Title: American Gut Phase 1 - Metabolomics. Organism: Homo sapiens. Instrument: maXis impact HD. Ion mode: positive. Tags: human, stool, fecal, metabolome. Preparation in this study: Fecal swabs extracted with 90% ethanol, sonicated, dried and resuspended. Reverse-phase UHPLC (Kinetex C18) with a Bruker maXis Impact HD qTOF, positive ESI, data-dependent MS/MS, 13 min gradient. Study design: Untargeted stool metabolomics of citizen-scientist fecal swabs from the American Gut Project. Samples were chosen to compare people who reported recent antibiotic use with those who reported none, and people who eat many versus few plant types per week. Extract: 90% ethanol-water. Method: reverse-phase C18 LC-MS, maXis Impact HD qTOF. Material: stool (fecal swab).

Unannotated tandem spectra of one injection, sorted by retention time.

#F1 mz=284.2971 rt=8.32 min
81.0710=88  89.0619=61  139.0729=76
177.1099=56  242.2902=81  265.2587=71
266.2822=53  280.9058=68  282.2835=76
284.2991=1000

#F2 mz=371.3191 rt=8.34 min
101.0582=149  119.0533=105  129.0556=1000
147.0638=211  151.1170=111  227.9073=102
259.1960=121  311.2905=164  352.3553=127
355.0711=167

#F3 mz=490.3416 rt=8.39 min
81.0364=124  109.1043=189  161.0873=132
249.0723=234  305.1289=143  361.1966=264
362.1935=208  417.2531=178  473.3183=1000
474.3237=221

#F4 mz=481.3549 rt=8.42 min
87.0424=48  89.0595=42  137.1335=51
203.1368=73  228.2072=46  239.2442=55
283.1780=51  381.2723=50  461.3171=60
481.3493=1000

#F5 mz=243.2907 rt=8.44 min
85.1028=670  99.1170=140  125.9681=156
226.1445=128  243.2876=1000

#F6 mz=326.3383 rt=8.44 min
84.0826=33  107.0781=34  159.1175=60
221.1539=31  284.2615=97  284.2951=784
285.2327=35  285.2974=190  286.3022=60
326.3422=1000

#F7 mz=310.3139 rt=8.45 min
97.1017=676  110.0966=1000  111.0736=648
131.1073=594  191.1820=676  200.8574=622
205.8882=730  257.1544=648  308.2606=622
310.3102=838

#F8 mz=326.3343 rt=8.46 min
97.1035=32  186.2254=36  284.2946=1000
285.2991=300  286.2988=44

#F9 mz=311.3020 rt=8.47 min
95.0869=667  96.0886=600  100.0767=511
194.1926=489  236.2442=578  241.1833=511
257.2468=466  276.2774=534  308.8804=489
309.1278=1000

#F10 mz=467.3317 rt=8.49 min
99.1175=70  177.1445=70  182.1233=79
228.1962=61  240.1638=70  379.3042=70
453.3249=83  464.4348=81  465.3564=131
467.3311=1000

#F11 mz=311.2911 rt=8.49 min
89.0598=68  191.1837=63  263.2618=66
270.2950=82  271.2870=63  309.1252=98
309.2808=79  311.2955=1000

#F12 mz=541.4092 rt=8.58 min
81.0317=40  117.0763=49  171.1348=47
211.1306=48  215.1311=43  282.2776=57
283.2657=101  539.3864=68  539.5720=41
541.4102=1000

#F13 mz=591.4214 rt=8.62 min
133.0865=114  171.1399=90  227.2004=1000
228.2041=204  310.3176=140  339.3268=101
588.3868=709  588.8884=468  589.3841=132
591.4246=551

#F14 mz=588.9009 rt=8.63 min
133.0829=70  227.1650=59  227.2017=1000
228.2010=111  309.2810=115  585.4380=101
585.9059=111  586.4067=158  586.9142=124
587.4009=57

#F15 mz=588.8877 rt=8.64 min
199.1633=99  227.2014=1000  228.2034=94
309.2806=84  311.2977=63  339.3271=76
585.9114=192  586.4111=178  587.3873=67
588.8849=397

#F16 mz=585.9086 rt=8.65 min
183.1745=82  199.1692=105  227.2011=1000
228.2065=253  255.2347=126  309.2811=84
466.3961=63  583.4055=67  583.4357=83
585.9092=342

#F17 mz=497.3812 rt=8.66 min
95.0837=140  98.9828=329  111.1187=164
120.0921=112  209.2310=110  317.3234=192
494.5675=756  495.3633=112  495.5668=425
497.3810=1000

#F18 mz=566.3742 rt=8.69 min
183.1754=89  227.1998=636  228.2043=93
279.1870=66  282.2776=118  310.3106=76
563.3697=60  563.8929=117  564.3935=191
566.3754=1000

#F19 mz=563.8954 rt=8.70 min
227.2000=1000  228.2033=208  229.2106=147
282.2846=125  311.2971=104  561.3270=336
561.3932=110  561.4208=104  562.3270=104
563.8994=122

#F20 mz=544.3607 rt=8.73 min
167.0719=64  227.2017=417  228.2151=75
259.1185=90  309.2865=77  457.2931=90
535.7183=66  541.3749=73  542.3686=184
544.3611=1000

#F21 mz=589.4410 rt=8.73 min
117.0914=61  171.1388=214  173.1567=38
175.1298=44  199.1689=1000  200.1726=85
227.2012=963  228.2050=75  255.2325=347
586.4385=41

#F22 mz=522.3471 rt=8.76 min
175.0827=192  183.1784=156  224.1688=152
227.2000=1000  281.2496=201  311.2890=228
381.8226=165  392.3577=147  461.3615=572
487.3204=201

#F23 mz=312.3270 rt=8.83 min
242.2534=115  270.2802=67  310.3098=129
312.3297=1000

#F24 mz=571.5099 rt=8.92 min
87.0443=174  262.2537=487  263.2408=172
272.2616=148  280.2620=533  298.2778=208
535.4928=150  552.4958=1000  553.5055=350
571.5150=866

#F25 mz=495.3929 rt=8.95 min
98.9851=1000  121.1001=208  228.2124=208
268.1693=192  284.2617=242  302.1712=300
319.8347=258  405.3300=233  480.4653=250
493.5419=233

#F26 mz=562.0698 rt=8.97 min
215.1475=77  281.2927=148  282.2795=982
283.2870=77  299.3055=262  309.3266=172
310.3106=1000  311.3113=84  327.3360=131
559.3823=82

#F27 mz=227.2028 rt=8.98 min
91.0528=49  97.1035=76  109.1055=55
202.9785=41  209.1544=55  211.1283=70
223.8315=72  227.2017=1000

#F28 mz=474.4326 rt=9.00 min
98.9840=1000  111.0762=117  116.9903=160
197.2229=117  208.1040=89  215.0755=89
218.0243=80  267.1718=212  435.3555=338
474.4308=868

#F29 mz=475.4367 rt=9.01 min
80.9748=97  98.9842=1000  108.0872=78
116.9973=103  216.1394=116  253.0399=82
267.1699=140  268.1628=93  473.2711=84
473.3126=149

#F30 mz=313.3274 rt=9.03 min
252.2565=486  309.1942=300  311.2868=272
313.3247=1000

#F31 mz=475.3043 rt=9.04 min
98.9849=1000  251.0471=127  267.1720=78
307.1070=97  363.1702=83  419.2276=95
435.3591=402  436.3725=85  472.3383=78
473.2941=110

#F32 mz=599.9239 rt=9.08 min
175.1320=211  199.1753=194  227.2010=781
255.2312=1000  256.2385=358  266.2469=219
283.2653=194  596.4203=172  597.4421=394
599.9263=954

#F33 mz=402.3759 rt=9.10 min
119.0868=53  133.0903=57  150.0924=168
151.1017=61  154.0890=59  233.2384=74
311.3000=51  399.3499=46  400.3607=86
402.3727=1000

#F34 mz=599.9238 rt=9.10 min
87.0456=225  171.1395=156  227.2014=975
228.2023=246  242.2189=134  255.2311=1000
256.2356=449  266.2514=149  597.9346=181
599.9197=406

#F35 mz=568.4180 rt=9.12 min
281.2989=181  282.2796=908  283.2845=268
299.3067=167  309.3259=219  310.3109=904
311.3152=315  327.3365=104  565.5698=1000
566.5717=513

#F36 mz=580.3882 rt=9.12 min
117.0896=109  204.1604=105  227.2026=372
255.2358=291  282.2744=103  341.3203=79
577.4382=103  577.9138=92  578.4154=123
580.3851=1000

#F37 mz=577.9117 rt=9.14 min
87.0446=458  117.0937=429  186.1250=503
211.2080=316  227.2033=1000  255.1585=328
255.2303=898  575.3627=633  575.3985=378
577.9149=407

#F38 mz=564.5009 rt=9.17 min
117.0919=67  281.2942=98  282.2798=1000
283.2835=141  299.3061=251  309.3200=53
310.3127=813  311.3162=175  327.3409=155
561.3256=127

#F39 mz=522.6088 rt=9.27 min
81.0722=1000  86.0633=869  88.0732=630
135.1172=869  199.1726=630  280.2742=826
281.0578=804  311.2928=783  476.2709=978
504.4667=978

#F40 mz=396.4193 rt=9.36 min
111.1261=54  171.1123=43  195.1248=45
228.2329=127  255.2117=67  258.0069=43
284.2917=75  394.2146=45  394.3232=49
396.4228=1000

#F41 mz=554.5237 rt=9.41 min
227.2050=123  254.2463=141  254.2908=110
266.2825=352  270.2789=188  284.2974=460
520.5071=273  536.5048=478  537.5089=188
538.5246=1000

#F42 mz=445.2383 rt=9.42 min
153.1307=87  161.1359=74  177.0931=89
205.1258=104  235.1359=67  399.2293=141
429.2523=78  442.2984=67  443.3078=238
445.2418=1000

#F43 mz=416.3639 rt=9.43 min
119.0876=39  150.0695=66  151.0757=836
152.0823=136  164.0893=43  177.0900=69
191.1073=326  192.1087=77  205.1192=61
416.3648=1000

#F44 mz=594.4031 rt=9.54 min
177.1193=79  227.1958=90  283.2598=123
284.2615=197  310.3084=164  339.2927=79
352.7113=90  591.3497=92  591.9257=158
594.4033=1000

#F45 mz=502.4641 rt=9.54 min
87.0421=109  117.0933=163  173.1371=103
234.1872=109  476.4081=144  484.3381=103
487.0497=96  499.3532=109  500.1241=96
502.4573=1000

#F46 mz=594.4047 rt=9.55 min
87.0419=163  255.2371=139  283.2656=222
284.7344=75  310.3166=96  311.2933=165
562.3859=83  591.9174=94  592.4460=157
594.4037=1000

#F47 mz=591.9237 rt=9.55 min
84.0899=427  117.0851=517  227.1962=641
255.2324=427  283.2659=1000  284.2646=427
310.3084=686  589.4007=562  589.4487=472
591.9278=798

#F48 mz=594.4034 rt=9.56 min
93.0700=55  227.2004=108  255.2348=107
283.2612=93  284.2643=63  310.3100=48
591.9255=57  592.4324=165  592.5288=82
594.4053=1000

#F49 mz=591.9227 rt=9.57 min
87.0435=720  255.2344=538  283.2622=1000
284.2890=398  310.3080=430  331.2367=452
530.4162=527  530.9385=365  588.4510=419
589.4525=688

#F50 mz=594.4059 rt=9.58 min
227.1859=142  228.2034=114  283.2607=101
292.2661=104  310.3145=89  360.1822=96
591.3623=134  592.4334=157  592.5266=182
594.4040=1000

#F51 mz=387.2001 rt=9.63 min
135.1133=53  283.1611=58  319.1346=89
341.1872=117  371.2318=111  385.2181=94
385.2551=206  385.3484=106  387.2019=1000

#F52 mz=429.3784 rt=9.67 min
137.0954=84  163.1134=91  164.0842=146
165.0907=704  167.0714=101  191.1123=139
205.1187=113  219.1411=103  427.3049=310
429.3730=1000

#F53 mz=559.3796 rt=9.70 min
87.0427=199  115.0742=75  124.0876=222
203.1327=139  259.1270=85  457.2831=100
556.3777=190  557.3862=85  557.4365=120
559.3816=1000

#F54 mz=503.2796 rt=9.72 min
162.1385=95  184.0987=55  282.1375=50
309.3212=82  311.2921=59  457.2388=66
457.2765=277  501.3405=57  501.4117=50
503.2823=1000

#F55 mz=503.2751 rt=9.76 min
87.0447=290  205.1305=327  214.1352=224
227.2036=271  322.2538=196  399.2397=280
457.2817=1000  459.3110=206  485.3308=234
501.3499=813

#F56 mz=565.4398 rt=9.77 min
282.2865=132  310.3124=69  327.3332=87
375.2126=48  470.3108=49  516.3255=68
562.3311=216  563.2498=55  563.3349=122
565.4448=1000

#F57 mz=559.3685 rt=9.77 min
87.0341=342  87.0475=1000  184.1722=354
227.1941=378  255.2276=598  261.1695=354
284.2953=366  337.2383=342  357.0815=415
528.3096=403

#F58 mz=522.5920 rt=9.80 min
188.9012=1000  221.1974=756  311.2937=610
434.3922=707  479.3157=780  481.2591=731
506.5305=756  507.3810=561  519.3058=829
520.3605=585

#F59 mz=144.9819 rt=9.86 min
121.9669=1000  122.9706=43  131.9579=134
144.9801=391

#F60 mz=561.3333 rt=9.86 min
123.1131=71  124.0917=110  161.1352=99
279.2359=115  281.6941=76  515.3156=131
516.3287=71  559.2947=91  559.3820=1000
559.5869=84
